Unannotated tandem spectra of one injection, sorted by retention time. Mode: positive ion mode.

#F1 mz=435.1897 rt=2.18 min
strong (>30%): 321.1247 293.1278 275.1164 247.1213 225.0652 207.0538 189.0432 179.0591 161.0481
medium (5-30%): 339.1308 303.1082 294.1289 255.0833 248.1255 246.0769 243.0777 235.0462 229.1102 205.0296 198.0492 171.0333 153.0219 143.0381

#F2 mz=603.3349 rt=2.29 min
strong (>30%): 603.3316 260.1978 240.1341 187.1073 129.1014
medium (5-30%): 587.3102 490.2473 459.2562 390.2439 389.2421 377.1543 371.2310 344.1383 261.2019 258.1449 249.0975 243.1674 241.1369 226.1494 221.1030 215.1010 133.0604 84.0820

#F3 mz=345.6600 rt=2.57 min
strong (>30%): 183.1488 182.0448
medium (5-30%): 296.1247 263.0695 246.0401 223.1096 201.0882 183.0484 171.0762 164.0334 155.0822 154.0494 136.0387 90.0533 84.0452
weak (<5%): 278.1146 228.1711 221.0597 199.0703 184.1527 181.0966 181.0579 115.0873 101.0223

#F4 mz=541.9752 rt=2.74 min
strong (>30%): 245.1128 231.1241 110.0715
medium (5-30%): 519.3161 492.3153 491.3219 488.8004 474.2943 422.9317 422.2619 394.2346 382.2527 365.2326 351.2251 332.1431 323.1508 308.6920 266.1243 260.1631 254.1528 251.1537 246.1614 246.1151 183.1495 157.1047 143.1166 129.1040 70.0662

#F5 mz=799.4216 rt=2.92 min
strong (>30%): 799.4207 459.2552 226.1545 129.1013
medium (5-30%): 793.7490 793.4098 778.4196 778.0900 777.7553 755.7308 713.3867 712.8822 486.2489 460.2574 442.2303 362.2043 343.2353 284.1392 242.1837 234.1088 217.0815 173.1279 133.0610 130.1047
weak (<5%): 761.7363 755.4039 327.2043 256.1436

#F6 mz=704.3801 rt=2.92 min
strong (>30%): 704.3814 260.1950 217.0809 129.1017
medium (5-30%): 672.3394 488.3102 446.1921 445.1934 417.1986 389.2401 371.2298 316.1473 258.1449 240.1346 229.1165
weak (<5%): 686.3716 591.3076 500.7458 413.7139 390.2381 357.2109 317.1525 261.2008 243.1680 218.0873 189.0858 143.1189 72.0810

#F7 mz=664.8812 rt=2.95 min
strong (>30%): 664.8808 622.0270 587.3376 586.8375 244.1653 226.1534 129.1013
medium (5-30%): 633.3787 632.8799 623.0346 587.8384 555.8377 555.3419 554.8348 541.2932 539.9998 538.8144 538.3089 481.3127 453.3130 357.2115 325.2204 251.1370 183.1427 157.0972 147.1147 130.1030 101.1068

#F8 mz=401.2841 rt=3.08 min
strong (>30%): 401.2838 288.2003 271.1741
medium (5-30%): 289.2035 270.1901 253.1635 229.1524 185.1017 175.1175 156.1118 115.0854 86.0961
weak (<5%): 272.1772 254.1647 112.0859

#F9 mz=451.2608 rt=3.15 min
strong (>30%): 451.2621 338.1767 275.1483 136.0737
medium (5-30%): 435.2415 434.2349 417.2115 339.1822 321.1496 320.1725 292.1773 279.1282 276.1468 261.1267 260.1382 258.1224 235.1134 233.1239 166.0582 157.1082 130.0462 129.1009 120.0795 112.0858 110.0681 70.0626
weak (<5%): 226.1530 84.0789

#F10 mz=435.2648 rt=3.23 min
strong (>30%): 435.2652 305.1560 288.1984 253.1618
medium (5-30%): 322.1826 306.1593 289.2013 271.1725 270.1884 263.1350 254.1647 185.1007 175.1160 158.0897 115.0846 112.0850 86.0955
weak (<5%): 211.1407 156.1106 131.1156

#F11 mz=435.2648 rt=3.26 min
strong (>30%): 435.2642 305.1559 288.1981 253.1616
medium (5-30%): 322.1824 306.1582 289.2011 271.1727 270.1880 263.1343 254.1650 185.1001 175.1158 156.1099 115.0843 112.0856 86.0953
weak (<5%): 262.1504 158.0894 131.1150

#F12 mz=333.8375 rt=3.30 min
strong (>30%): 129.0996 120.0783
medium (5-30%): 226.1133 209.0876 185.0521 165.0511 136.0726 130.1022 121.0809 103.0527 84.0799
weak (<5%): 88.0378

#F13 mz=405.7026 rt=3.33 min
strong (>30%): 387.1952 369.1833 240.1276 231.1194 165.0506 136.0731 129.0997 120.0792 110.0692 84.0430
medium (5-30%): 390.1582 359.1994 309.1874 304.1580 294.6793 258.1530 251.1498 247.1030 246.1572 239.1440 238.1603 226.1125 222.1196 198.1192 195.1087 182.0786 84.0792 70.0631

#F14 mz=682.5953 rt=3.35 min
strong (>30%): 279.1285 129.0994
medium (5-30%): 625.3564 535.2947 534.2936 512.2748 444.2377 284.1326 280.1323 256.1402 226.1502 216.0939 173.1250 110.0686 86.0944 84.0792 70.0654
weak (<5%): 680.2803 656.3345 641.3307 287.1281 240.1280 175.1137

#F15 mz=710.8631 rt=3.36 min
strong (>30%): 279.1274 129.0990
medium (5-30%): 625.3524 512.2726 280.1306 242.1808 226.1500 86.0948
weak (<5%): 216.0931 173.1241 84.0789 70.0641

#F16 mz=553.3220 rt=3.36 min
strong (>30%): 244.1233
medium (5-30%): 553.3224 310.2051 245.1261 227.0971 211.1392 183.1453 147.0724
weak (<5%): 70.0653

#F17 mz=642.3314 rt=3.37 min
strong (>30%): 428.2409 339.1951 218.1084 211.1392 201.0825 200.0984 183.1450
medium (5-30%): 429.2449 425.2311 411.2151 340.1963 331.1904 312.1484 242.1443 228.1651 219.1109 215.0974 187.1031 184.1476 101.0686 70.0645
weak (<5%): 313.1513 212.1424

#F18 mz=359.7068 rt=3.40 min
strong (>30%): 257.1542 235.1381 233.1223 175.1140 157.1296 136.0719 86.0945
medium (5-30%): 274.1814 263.1327 261.1161 236.1420 234.1236 176.1178 158.0881 142.0937 137.0767 130.0937 116.0672 115.0837 70.0643
weak (<5%): 258.1584 185.1226 112.0846

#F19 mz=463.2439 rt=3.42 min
strong (>30%): 279.1270
medium (5-30%): 280.1299 188.0651 157.1292 129.0995 110.0679 86.0945 70.0642
weak (<5%): 182.0774 146.0539

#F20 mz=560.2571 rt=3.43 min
strong (>30%): 245.1067 169.0925
medium (5-30%): 560.2571 392.1710 316.1570 246.1098 217.1276 141.0983 120.0774 70.0643

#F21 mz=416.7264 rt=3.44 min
strong (>30%): 261.1168 233.1214 186.0821 175.1138 158.0879 141.0620
medium (5-30%): 274.1804 263.1313 262.1169 257.1512 240.1263 235.1366 234.1242 187.0842 159.0913 136.0717 120.0786 116.0672 115.0469 113.0678 99.0531 86.0946 70.0647
weak (<5%): 299.1595 194.1232 157.1292 129.0943 87.0532

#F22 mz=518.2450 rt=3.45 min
strong (>30%): 411.2020 187.1024 129.0986 86.0945
medium (5-30%): 470.2231 437.2402 411.7024 373.1721 359.6893 356.1461 284.1327 266.1172 261.1180 257.1503 235.1382 233.1223 226.1489 217.0754 175.1141 173.1236 157.0932 142.0826 136.0719 130.0600 127.0827 110.0676 84.0790 70.0644

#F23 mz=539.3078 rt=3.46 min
strong (>30%): 524.3048 438.2960 425.2392 354.2042 325.2143 244.1223 226.1484 226.1127 216.0918 147.0722 129.0986 105.0631
medium (5-30%): 535.3461 525.3081 496.3115 455.2488 426.2416 422.2649 410.3010 407.2292 384.2136 375.7179 356.1831 353.2081 198.1178 181.0556 115.0832 70.0642

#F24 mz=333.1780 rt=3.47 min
strong (>30%): 263.1318 176.1133 129.0984 110.0682 86.0942
medium (5-30%): 264.1362 251.1432 244.1194 235.1119 234.1179 227.0622 226.1111 226.0775 221.1337 209.0865 207.1458 198.0814 181.0555 166.0560 154.0928 139.0481 120.0776 111.0698 101.0683 84.0787 84.0426 83.0578 70.0640

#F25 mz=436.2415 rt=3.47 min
strong (>30%): 401.2761 358.1261 288.1952 271.1691 244.0858 228.1276 226.0761 216.0917 200.1339 183.1076 175.1139 86.0944
medium (5-30%): 357.1670 341.0996 323.0896 245.0887 227.0598 211.1016 199.1748 199.0654 181.0554 158.0875 156.1087 155.1136 141.0983 138.0869 116.0671 102.0523

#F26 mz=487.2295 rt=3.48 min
strong (>30%): 272.1523 215.1330 155.0769 136.0715
medium (5-30%): 407.1795 404.2174 390.1539 293.1064 292.1205 273.1556 240.1266 226.1119 216.1359 198.1176 185.1596 182.0764 181.0926 156.0796 147.0400 137.0750 129.0983 127.0830 120.0765 119.0449 115.0840 86.0945
weak (<5%): 213.1535 101.0686

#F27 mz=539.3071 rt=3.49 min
strong (>30%): 535.3453 524.3043 438.2956 425.2390 356.1824 354.2046 325.2144 244.1219 226.1484 226.1125 216.0913 147.0718 129.0982 105.0630
medium (5-30%): 525.3068 496.3098 426.2423 422.2634 407.2298 384.2129 375.7176 353.2080 254.1427 227.0981 198.1180 181.0550 115.0834 70.0646

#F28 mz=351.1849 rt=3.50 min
strong (>30%): 213.1540 185.1593 183.1074 86.0946
medium (5-30%): 327.1939 244.0857 228.1276 227.0604 226.0768 216.0909 211.1015 209.0514 200.1327 199.0663 186.1633 185.0499 181.0556 166.0809 157.0569 155.1133 141.0968 138.0871 132.0978 110.0206 102.0512 87.0537 84.0422 72.0796

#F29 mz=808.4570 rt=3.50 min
strong (>30%): 808.4586 244.1218 226.1482
medium (5-30%): 806.8911 806.3885 720.4199 701.4197 700.9124 687.8994 687.4025 686.8972 653.3804 638.3697 637.8658 637.3681 634.4133 540.2982 524.3065 438.2963 425.2411 354.2007 325.2130 245.1255 226.1127 216.0912 147.0727 129.0981 105.0627

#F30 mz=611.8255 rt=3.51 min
strong (>30%): 584.2833 540.2979 535.3440 438.2947 425.2386 375.7176 354.2031 325.2138 226.1481 226.1122 216.0911 201.0807 200.0972 198.1175 183.1439 129.0981 105.0627
medium (5-30%): 584.7842 524.3032 410.3009 369.2383 218.1063 181.0549 169.1282 115.0833 101.0681 84.0425 70.0642

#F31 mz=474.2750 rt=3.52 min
strong (>30%): 372.2137 226.1484 226.1122 173.1231 129.0985
medium (5-30%): 438.2936 373.2149 354.2006 337.1772 325.2131 275.1622 258.1371 257.1516 240.1270 239.1421 227.1516 216.0900 201.1169 198.1195 174.1265 169.1283 147.1084 130.0824 115.0827 105.0624 86.0943 84.0786 70.0640

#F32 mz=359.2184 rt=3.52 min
strong (>30%): 200.1331 183.1070 155.1127 141.0979 86.0942
medium (5-30%): 325.1648 283.1551 279.1642 255.1612 245.1779 201.1342 171.1064 166.0813 156.1165 138.0869 136.0704 132.0976 113.1046 110.0208 98.0212 87.0527
weak (<5%): 228.1528 142.1001 140.1022 87.0972

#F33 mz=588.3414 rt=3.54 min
strong (>30%): 524.3020 425.2373 384.2115 354.2019 244.1210 226.1111 197.1219 185.1587 169.1277
medium (5-30%): 525.3044 496.3087 482.7709 482.2689 455.2474 426.2398 407.2266 384.7131 356.1811 355.2049 310.2023 245.1238 243.1364 213.1526 198.1190 170.1310 147.0715 86.0941 70.0637

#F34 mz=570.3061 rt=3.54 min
strong (>30%): 357.2016 226.1109
medium (5-30%): 358.2045 340.1755 260.1518 243.1260 242.1415 227.1135 214.1112 198.1170 186.1173 115.0828
weak (<5%): 244.1245 169.0916 141.0969

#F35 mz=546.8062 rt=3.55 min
strong (>30%): 244.1209 226.1474 147.0712
medium (5-30%): 540.2964 535.3427 438.2932 325.2126 245.1236 227.0950 216.0907 130.0454 129.0978 105.0625
weak (<5%): 422.2632 369.2383 353.2069 227.1499 70.0637

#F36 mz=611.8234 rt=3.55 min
strong (>30%): 375.7155 354.2047 325.2131 244.1217 226.1473 226.1100 216.0902 201.0832 200.0978 183.1434 129.0974 105.0623 70.0638
medium (5-30%): 584.2792 565.7816 540.2991 535.3395 524.3029 425.2409 357.2001 227.0938 201.1188 197.1225 173.1216 173.0862 115.0834 101.0667 86.0938

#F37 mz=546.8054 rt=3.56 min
strong (>30%): 244.1205 226.1470 147.0710
medium (5-30%): 540.2955 535.3422 438.2929 422.2616 353.2061 325.2123 245.1236 227.0945 216.0901 130.0451 129.0975 105.0622 70.0636
weak (<5%): 369.2371 227.1495 181.0544

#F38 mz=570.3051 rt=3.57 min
strong (>30%): 357.2010 226.1107
medium (5-30%): 358.2039 340.1757 260.1516 243.1260 242.1416 227.1137 214.1109 198.1168 186.1171 169.0912 141.0972 115.0825
weak (<5%): 244.1234

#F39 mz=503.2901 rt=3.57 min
strong (>30%): 244.1206 147.0710
medium (5-30%): 436.2436 435.2572 418.2337 408.2485 336.1935 309.2003 258.0993 245.1773 245.1239 241.0745 240.0893 227.0954 226.1458 209.0860 208.1006 197.1205 187.1367 181.0906 180.1078 173.1222 130.0459 129.0975 129.0611 102.0515 86.0934 70.0639

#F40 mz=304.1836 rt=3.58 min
strong (>30%): 129.0975 120.0768 86.0933 84.0784
medium (5-30%): 301.2106 244.0863 236.0569 226.0714 216.0911 212.1350 209.0481 199.0639 194.1205 185.0494 181.0548 179.0684 173.1223 171.0711 166.0798 157.0558 151.0817 139.0463 136.0326 130.0993 121.0806 103.0506 102.0511 87.0518

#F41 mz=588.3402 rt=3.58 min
strong (>30%): 279.1242 244.1199 169.1273 129.0976
medium (5-30%): 524.3000 479.2083 425.2350 384.2104 357.1984 354.2031 284.1317 280.1250 256.1354 245.1192 233.1196 226.1476 226.1091 198.1188 197.1209 185.1568 173.1210 147.0688 138.0485 136.0712 118.0826 86.0944 84.0787 70.0641

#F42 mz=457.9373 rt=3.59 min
strong (>30%): 450.2636 400.2886 392.7483 270.1830 253.1565 136.0704 129.0969 86.0937
medium (5-30%): 450.7637 428.7722 401.7550 393.2502 387.7568 362.2254 347.2484 340.1743 330.2100 329.8742 257.1186 254.1592 226.1109 225.1629 138.1229 132.0965 115.0825 84.0780 84.0422 70.0636

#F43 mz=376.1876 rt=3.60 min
strong (>30%): 263.1292 197.1211 129.0973 110.0672 86.0938 84.0417
medium (5-30%): 364.1622 354.1652 337.1385 264.1321 251.1412 244.1204 235.1114 234.1155 226.1106 226.0743 223.1471 215.1312 209.0841 198.0795 181.0542 176.1119 166.0553 120.0762 102.0512 101.0675 84.0781 70.0639

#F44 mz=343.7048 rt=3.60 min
strong (>30%): 270.1826 253.1567 136.0704 129.0973 86.0937
medium (5-30%): 329.8743 324.1998 257.1192 254.1597 242.1791 225.1620 211.1356 205.1259 202.1139 197.1207 185.0966 183.1432 181.0904 138.1226 137.0743 132.0971 119.0443 115.0825 112.0824 84.0782 84.0420 72.0788 70.0634

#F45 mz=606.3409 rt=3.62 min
strong (>30%): 524.3004 425.2357 384.2104 354.2012 244.1202 226.1468 226.1107 201.1161 173.1222
medium (5-30%): 525.3040 496.3069 475.7703 455.2453 438.2926 427.2474 426.2386 407.2260 384.7119 356.1808 325.2118 245.1234 216.0898 198.1169 169.1273 147.0709 129.0975 86.0938 70.0638

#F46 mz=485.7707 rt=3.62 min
strong (>30%): 358.1230 244.0840 185.1580 175.1126 86.0938
medium (5-30%): 471.2035 454.1779 401.2729 359.1239 357.1646 341.0976 339.1539 324.0710 288.1925 271.1667 245.0868 228.1259 227.0589 226.0744 216.0901 213.1521 211.0997 200.1322 199.0644 186.1614 183.1064 158.0867 72.0792

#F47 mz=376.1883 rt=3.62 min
strong (>30%): 263.1284 197.1220 129.0974 110.0671 86.0940 84.0419
medium (5-30%): 354.1664 336.1546 264.1337 251.1420 244.1196 235.1099 234.1160 226.1100 226.0750 223.1471 209.0843 207.1419 181.0541 176.1122 166.0558 152.1004 129.0630 120.0763 102.0509 101.0672 84.0784 70.0638

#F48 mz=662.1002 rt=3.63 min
strong (>30%): 354.2016 226.1469 226.1107 201.1158 201.0800 200.0956 173.1222 129.0975
medium (5-30%): 653.3756 644.2603 634.4058 584.7815 584.2797 524.3010 475.7702 438.2919 425.2361 325.2120 218.1051 216.0899 198.1171 183.1423 174.1253 169.1270 115.0824 101.0673 86.0938 70.0634

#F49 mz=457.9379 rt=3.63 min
strong (>30%): 226.1460 187.1371 173.1221 129.0973
medium (5-30%): 392.7497 354.2027 316.1395 260.1874 253.1573 244.1211 240.1255 226.1105 217.0737 215.1324 201.1152 198.1157 189.0800 188.1404 187.1023 147.0699 142.1177 136.0703 115.0822 101.0672 86.0938 84.0781 84.0424 70.0636

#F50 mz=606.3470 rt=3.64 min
strong (>30%): 524.3057 425.2401 384.2140 354.2048 244.1226 226.1490 226.1129 201.1180 173.1238 147.0722
medium (5-30%): 525.3087 496.3115 475.7750 455.2498 438.2963 427.2510 426.2426 407.2302 384.7153 356.1837 325.2148 245.1254 216.0919 198.1186 169.1289 129.0987 86.0946 70.0643

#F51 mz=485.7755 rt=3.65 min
strong (>30%): 358.1267 244.0863 228.1279 216.0923 185.1601 175.1144 86.0945
medium (5-30%): 471.2079 409.1617 401.2773 359.1268 357.1678 341.0998 339.1570 324.0741 288.1954 271.1691 245.0894 227.0613 226.0764 213.1543 211.1017 200.1340 199.0660 186.1633 183.1082 158.0878 72.0798

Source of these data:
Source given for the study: food metagenome
Instrument: maXis
Study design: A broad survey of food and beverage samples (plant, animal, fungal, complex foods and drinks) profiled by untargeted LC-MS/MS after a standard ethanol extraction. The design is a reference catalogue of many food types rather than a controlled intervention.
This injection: method: C18 reverse phase UHPLC, ESI positive, Bruker maXis impact HD; material: Cheese_sheep_soft; extract: ethanol-water (19:1); setting: solid material, frozen
Data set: GFOP - Food - Beverage - Data set 1
Tags: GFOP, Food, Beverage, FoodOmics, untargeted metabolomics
